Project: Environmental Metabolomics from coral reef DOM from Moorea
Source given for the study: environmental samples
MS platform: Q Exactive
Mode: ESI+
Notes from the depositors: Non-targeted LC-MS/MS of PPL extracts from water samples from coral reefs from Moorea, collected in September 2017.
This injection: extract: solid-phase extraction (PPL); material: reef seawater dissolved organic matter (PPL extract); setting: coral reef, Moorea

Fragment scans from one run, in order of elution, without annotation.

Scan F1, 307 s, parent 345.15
strong (>30%): 345.1489 310.1362
medium (5-30%): 328.1466 327.1627 295.1172 292.1260 281.1523 264.1320 249.1129 235.0961 203.1077 189.0913 184.1336 175.0757 173.0970 171.1171 163.0758 161.0965 151.0758 149.0598 147.0807 143.0856 139.0753 135.0807 133.1016 131.0859 123.0807 119.0859 111.0443 109.0650 107.0856 100.1122 97.0649 95.0854 95.0493 83.0496

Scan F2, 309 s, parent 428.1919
strong (>30%): 411.1665 393.1563 375.1434 365.1602 361.1295 347.1493 333.1339 329.1386 315.1230 301.1433 287.1280
medium (5-30%): 393.1158 379.1404 375.1849 365.1223 357.1336 351.1446 347.1114 343.1178 329.1755 319.1543 311.1273 305.1386 301.1072 283.1332 273.1127 269.1180 259.1333 255.1386 245.1166 241.1236 227.1081 213.0920 203.1072 199.1122 117.0546

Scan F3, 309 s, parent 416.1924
strong (>30%): 381.1547 363.1445 335.1493 133.0862 89.0599 87.0443
medium (5-30%): 399.1678 381.1092 367.1396 363.1823 353.1612 353.1215 349.1293 345.1334 339.1439 335.1120 331.1180 321.1340 317.1387 307.1174 303.1229 299.1277 289.1436 289.1071 285.1122 275.1282 271.1328 261.1127 257.1163 247.0975 243.1012 215.1078 177.1126 173.0963 102.0678 80.0546

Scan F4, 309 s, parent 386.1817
strong (>30%): 369.1548 351.1442 333.1331 323.1490 305.1383 287.1278
medium (5-30%): 351.1814 351.1068 337.1287 333.1701 323.1123 319.1175 315.1598 315.1223 309.1337 305.1015 291.1230 277.1438 273.1122 263.1273 259.1331 245.1172 243.1374 241.1228 231.1371 231.1015 227.1066 217.1229 217.0880 213.0913 203.1079 199.1121 189.0911 117.0548 89.0598 87.0443

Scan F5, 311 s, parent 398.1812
strong (>30%): 381.1552 363.1443 345.1334 335.1491 317.1388
medium (5-30%): 398.1826 363.1823 363.1074 349.1294 345.1707 327.1599 327.1220 321.1329 317.1752 303.1224 299.1639 299.1275 289.1435 289.1071 285.1481 285.1125 275.1278 271.1332 257.1172 243.1371 229.1230 215.1071 199.1126 185.0961 173.0966 173.0813 171.1171 127.0755 99.0444 95.0496 83.0493

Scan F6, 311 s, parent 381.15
strong (>30%): 381.1551 363.1413 345.1345 317.1398 303.1245 299.1287 285.1134 271.1337 229.1224
medium (5-30%): 363.1822 349.1329 345.1717 335.1510 331.1173 289.1409 275.1292 261.1135 257.1177 243.1379 243.1008 239.1068 229.0871 215.1069 213.1277 211.1119 199.1123 197.0966 187.1121 173.0962 171.1170 163.0756 161.0969 159.1173 159.0805 145.1016 143.0862

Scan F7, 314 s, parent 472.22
strong (>30%): 455.1507 447.3481 437.1826 437.1400 423.1264 419.1761 419.1287 409.1478 405.1110 401.1617 391.1831 391.1336 387.1452 377.1615 377.1193 373.1684 373.1234 359.1497 359.1117 355.1547 345.1703 341.1394 331.1180 327.1599 327.1219 317.1388 313.1433 303.1237 299.1275 285.1131 271.1333 229.1239 215.1075 189.0913 167.0710 135.0806

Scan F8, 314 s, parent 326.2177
strong (>30%): 277.1646 115.0755 89.0598
medium (5-30%): 177.1124 133.0861 127.0755 101.0598
weak (<5%): 309.1913 83.0493

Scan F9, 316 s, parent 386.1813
strong (>30%): 369.1547 351.1441 333.1331 323.1489 305.1382 291.1222 287.1277
medium (5-30%): 386.1831 351.1815 351.1069 337.1283 333.1697 319.1176 315.1220 309.1332 305.1744 305.1019 289.1425 277.1435 277.1075 273.1123 263.1277 259.1332 255.1017 245.1172 243.1385 241.1225 231.1387 231.1019 229.1222 227.1068 217.1221 203.1065 201.1268 185.0963 89.0597

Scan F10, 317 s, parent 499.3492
strong (>30%): 499.3498 482.3228 256.1546 210.1491 129.0911 114.0915
medium (5-30%): 481.3395 372.2865 355.2596 354.2388 337.2122 336.2280 244.2020 228.1599 227.1756 224.1284 209.1652 206.1179 182.1542 178.1233 140.0707 128.0705 111.0442 100.1121 96.0809
weak (<5%): 467.3235 255.1704 226.1921 146.1179 112.0756 100.0755 97.0649 87.0442 83.0857

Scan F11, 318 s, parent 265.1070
strong (>30%): 207.0654 149.0235
medium (5-30%): 265.1067
weak (<5%): 189.0548 161.0600

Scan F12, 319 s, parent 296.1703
strong (>30%): 117.0547 101.0598
medium (5-30%): 197.1173 161.0810
weak (<5%): 247.1178 137.0960 123.0804 100.0758

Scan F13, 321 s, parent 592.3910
strong (>30%): 133.0860 89.0598
medium (5-30%): 575.3641 239.1492 177.1124 143.1068 99.0805 87.0442 81.0701
weak (<5%): 447.3470 283.1749 231.1599 221.1391 195.1227 187.1334 175.0963 151.0967 131.0703 113.0962

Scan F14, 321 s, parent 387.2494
strong (>30%): 210.1491
medium (5-30%): 387.2470 369.2393 355.2235 352.1471 337.2120 242.1758 228.1600 227.1757 182.1542 140.0706 128.0708 111.0441 107.0856 100.1121 89.0599 87.0442 81.0701
weak (<5%): 370.1565 334.1370 324.1534 306.1414 259.2011 217.1229 187.1121 147.1171 147.0809 121.0651 115.0756 113.0599 109.0650 105.0700 97.0649 95.0493 83.0856 83.0493

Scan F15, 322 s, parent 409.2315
strong (>30%): 409.2327
medium (5-30%): 391.1805 391.1317 377.1263 373.1677 373.1294 363.1414 355.1564 345.1730 345.1339 331.1549 331.1195 327.1548 327.1264 313.1452 313.1082 303.1249 299.1298 285.1497 285.1140 281.1803 271.0985 267.1388 267.1029 257.1170 241.1235 229.1239 227.1076 225.1287 215.1069 211.1125 201.0912 159.0813 145.1021 109.0649 95.0496

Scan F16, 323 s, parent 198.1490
strong (>30%): 170.1541
medium (5-30%): 198.1490 180.1387 152.1436 88.1122
weak (<5%): 166.0504 138.0914 124.0762 112.0757 110.0601 85.0651 82.0651

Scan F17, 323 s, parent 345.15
strong (>30%): 345.1515
weak (<5%): 328.1445 327.1603 310.1359 299.1648 296.1209 292.1269 249.1123 245.0997 235.0969 217.0867 207.1016 203.1053 198.1495 189.0912 183.1177 177.0905 175.1115 175.0754 165.0910 161.0965 157.1011 147.0808 145.1012 135.0804 131.0853 121.0646 119.0854 113.0596 109.0647 105.0701 97.0649 95.0492 93.0702 83.0492 81.0699

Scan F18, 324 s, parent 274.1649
strong (>30%): 242.1389 192.1020 100.0757
medium (5-30%): 274.1646 214.1439 210.1127 164.1071 132.1019 115.0754 111.0441
weak (<5%): 166.1228 143.0704 129.0546 83.0493

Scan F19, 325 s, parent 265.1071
strong (>30%): 207.0655 149.0236
medium (5-30%): 265.1070
weak (<5%): 247.1318 189.0548 161.0599

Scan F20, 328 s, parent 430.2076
strong (>30%): 413.1897 395.1784 395.1248 381.1577 381.1124 377.1615 377.1211 367.1776 367.1364 363.1452 363.1089 359.1495 349.1653 349.1278 345.1338 335.1479 335.1128 331.1542 331.1167 321.1330 317.1385 317.1020 307.1180 303.1584 303.1228 299.1273 289.1442 289.1072 285.1125 275.1281 271.1328 261.1121 257.1184 243.1382 243.1024
medium (5-30%): 217.1232

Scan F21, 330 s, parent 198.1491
strong (>30%): 198.1490 180.1385
medium (5-30%): 152.1435
weak (<5%): 179.9937 170.1540 138.0913 137.0968 136.0216 124.0761 110.0965 109.1013 83.0859

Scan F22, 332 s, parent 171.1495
strong (>30%): 171.1494 89.0711
medium (5-30%): 83.0857

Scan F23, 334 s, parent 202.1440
strong (>30%): 170.1177 125.0962 97.1013
medium (5-30%): 153.0912 152.1072 142.1228 135.0806 124.1122 107.0856 83.0857 79.0545
weak (<5%): 171.1017 157.1226 93.0699 81.0701

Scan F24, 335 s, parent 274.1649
strong (>30%): 242.1389 228.1233 210.1127 182.1177 129.0910 129.0547 114.0914 114.0551 101.0598 96.0808
medium (5-30%): 274.1647 214.1439 192.1020 146.1176 126.0550 97.0649 86.0602 79.0545
weak (<5%): 168.1019 98.0601

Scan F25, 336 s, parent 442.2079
strong (>30%): 425.1909 407.1763 407.1313 389.1606 379.1798 379.1350 375.1480 361.1664 347.1491 347.1126 343.1543 329.1383 315.1594 315.1229 301.1437 283.1328 255.1385
medium (5-30%): 425.1393 393.1603 393.1097 389.1128 375.1032 371.1485 365.1597 361.1267 357.1337 333.1333 329.1019 311.1269 305.1382 297.1485 287.1275 269.1176 257.1172 241.1227 229.1228

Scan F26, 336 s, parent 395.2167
strong (>30%): 395.2154
medium (5-30%): 378.1596 377.1597 363.1516 359.1499 349.1664 331.1544 317.1395 313.1436 299.1279 285.1488 271.1332 243.1381
weak (<5%): 360.1508 289.1437 281.1176 267.1380 257.1172 253.1227 243.1021 239.1080 229.1226 225.1280 215.1064 211.1124 199.1120 187.1120 185.0962 173.0965 161.0964 159.1169 157.1015 151.0757 135.0804 121.0649 119.0856

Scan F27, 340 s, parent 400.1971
strong (>30%): 383.1732 365.1605 365.1230 347.1497 337.1651 333.1339 319.1545 305.1387 301.1436 287.1281 215.1672 117.0548 103.0392
medium (5-30%): 383.1266 351.1447 347.1868 337.1287 329.1393 319.1177 315.1227 305.1021 291.1235 273.1483 273.1132 259.1326 245.1173 241.1235 217.1229 206.1542 200.1431 189.0912 187.1120 173.0968 133.0862 89.0599 87.0441

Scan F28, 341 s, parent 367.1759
strong (>30%): 367.1771 349.1661 349.1282 331.1546 303.1596 303.1240 289.1433 285.1489 275.1288 271.1334 257.1167 243.1381 243.1028 229.1227 215.1068 187.1123
medium (5-30%): 350.1660 335.1557 321.1720 321.1334 289.1070 257.1537 225.1279 201.1282 201.0909 177.0909 175.1115 173.1330 173.0962 171.1170 161.0960 159.0807 157.1014 145.1013 119.0857 109.0652

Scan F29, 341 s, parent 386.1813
strong (>30%): 369.1546 351.1440 333.1332 323.1493 305.1383 291.1231 273.1124 101.0598
medium (5-30%): 351.1815 337.1281 333.1700 319.1542 319.1176 315.1591 309.1337 305.1735 287.1643 287.1280 277.1406 277.1071 273.1484 263.1277 259.1330 245.1174 231.1384 231.1018 229.1237 227.1072 217.1233 205.1225 203.1070 199.1122 189.0912 187.1125 161.0965 87.0441

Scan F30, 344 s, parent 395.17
strong (>30%): 395.1710 377.1599 359.1467 331.1560 317.1401 313.1453 285.1494 271.1342
medium (5-30%): 378.1581 363.1459 359.1891 349.1673 303.1610 299.1292 289.1450 285.1140 257.1168 253.1234 243.1381 239.1080 229.1223 229.0854 227.1077 225.1289 215.1073 211.1130 203.1078 201.0915 187.1119 185.0974 183.1165 173.0958 161.0966 157.1017 145.1021 109.0652

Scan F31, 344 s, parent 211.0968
strong (>30%): 149.0599 105.0336
medium (5-30%): 193.1361 151.1119 151.0756 135.0805 123.0805 109.0649 107.0856 99.0442 95.0493
weak (<5%): 211.0968 193.0863 179.1067 179.0704 175.1485 175.1119 169.1216 165.0914 153.0910 147.1168 147.0807 137.0961 137.0595 133.1013 133.0650 121.1014 119.0853 109.1014 105.0700 95.0858 93.0700 91.0544 81.0701

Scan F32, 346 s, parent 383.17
strong (>30%): 383.1705 366.1602 365.1609 347.1490 319.1542 301.1432 287.1279 273.1468 273.1124 259.1335 227.1077 161.0961 157.1014 89.0598 87.0442
medium (5-30%): 348.1498 305.1389 269.1176 245.1158 241.1224 231.1382 231.1015 217.1233 213.1271 203.1066 199.1117 191.1064 189.0915 185.0960 173.0957 163.0758 133.1011 133.0859 109.0650 100.1122 99.0442

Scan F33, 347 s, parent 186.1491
strong (>30%): 186.1491 154.1229 137.0963 119.0857 109.1013 95.0856
medium (5-30%): 136.1124 134.0966 112.1122 93.0700 91.0543 81.0701
weak (<5%): 169.1226 144.0657 126.0552 124.1122 112.0758 111.0807 109.0648 107.0857 100.0758 98.0601 95.0493 86.0601 79.0546

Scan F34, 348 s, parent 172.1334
strong (>30%): 109.1013
medium (5-30%): 172.1334 155.1069 137.0962 119.0857 95.0857 81.0701
weak (<5%): 148.9770 130.9664 111.0806 93.0702 91.0541 85.0648 83.0858

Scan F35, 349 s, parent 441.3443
strong (>30%): 441.3436 424.3173 210.1491 198.1491 170.1542
medium (5-30%): 423.3347 354.2391 337.2122 336.2283 314.2801 297.2531 244.2021 228.1600 227.1756 209.1651 182.1543 140.0707 128.0707 111.0441 103.0391 100.1121 88.1121 85.0650
weak (<5%): 424.1658 327.1217 317.1377 285.1128 229.1227 199.1123 197.1647 157.1017 135.0808 113.0236 109.0648 100.0758 83.0493

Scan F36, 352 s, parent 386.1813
strong (>30%): 369.1544 351.1813 351.1441 337.1284 333.1703 333.1333 323.1481 319.1176 305.1384 291.1227 287.1279 273.1123
medium (5-30%): 386.1863 369.1939 319.1544 315.1594 309.1333 305.1746 301.1431 291.1590 287.1643 277.1417 277.1071 273.1483 263.1278 259.1327 259.0964 245.1178 231.1374 231.1023 227.1060 217.1224 213.0910 203.1062 187.1130 107.0857

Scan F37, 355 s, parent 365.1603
strong (>30%): 365.1599 347.1872 347.1502 329.1390 301.1445 241.1221
medium (5-30%): 333.1394 329.1762 319.1561 305.1401 301.1810 287.1287 283.1698 283.1369 273.1497 273.1143 269.1180 259.1336 255.1378 245.1163 243.1381 227.1074 217.1225 213.1271 213.0921 203.1074 199.1126 185.0953 173.0957 171.1170 161.0964 157.1013 145.1013 136.0756 119.0855 105.0701

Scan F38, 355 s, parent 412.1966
strong (>30%): 395.1713 377.1599 363.1450 359.1494 349.1653 345.1340 331.1544 317.1389 313.1431
medium (5-30%): 377.1974 359.1865 349.1281 348.1474 341.1390 335.1497 331.1182 327.1234 303.1599 303.1239 299.1279 289.1436 287.1641 285.1488 285.1136 271.1335 257.1540 257.1174 243.1384 239.1070 229.1232 225.1283 215.1069 211.1117 203.1068 173.0966 145.1017

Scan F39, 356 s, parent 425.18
strong (>30%): 425.1855 408.1737 407.1731 390.1622 389.1555 361.1657 347.1509 343.1547 329.1393 315.1591 311.1279 301.1439 283.1334 255.1382 241.1228 231.1029 199.1120 173.0967 159.0808 143.0858 135.0801 119.0858 109.0652 95.0492 93.0700 84.0810
medium (5-30%): 379.1778 375.1464 269.1171 229.1228 217.1232 215.1080 171.1172 157.1015 147.0808 105.0701

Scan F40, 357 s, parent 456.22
strong (>30%): 447.3459 439.1513 421.1873 421.1473 407.1795 407.1237 403.1787 403.1363 393.2012 393.1487 389.1603 389.1164 385.1662 379.1394 375.1842 375.1406 371.1494 361.1666 361.1282 357.1704 347.1500 343.1548 343.1178 333.1337 329.1383 315.1598 315.1225 311.1279 301.1429 297.1478 269.1538 269.1172 241.1230 229.1227 227.1070 211.1121
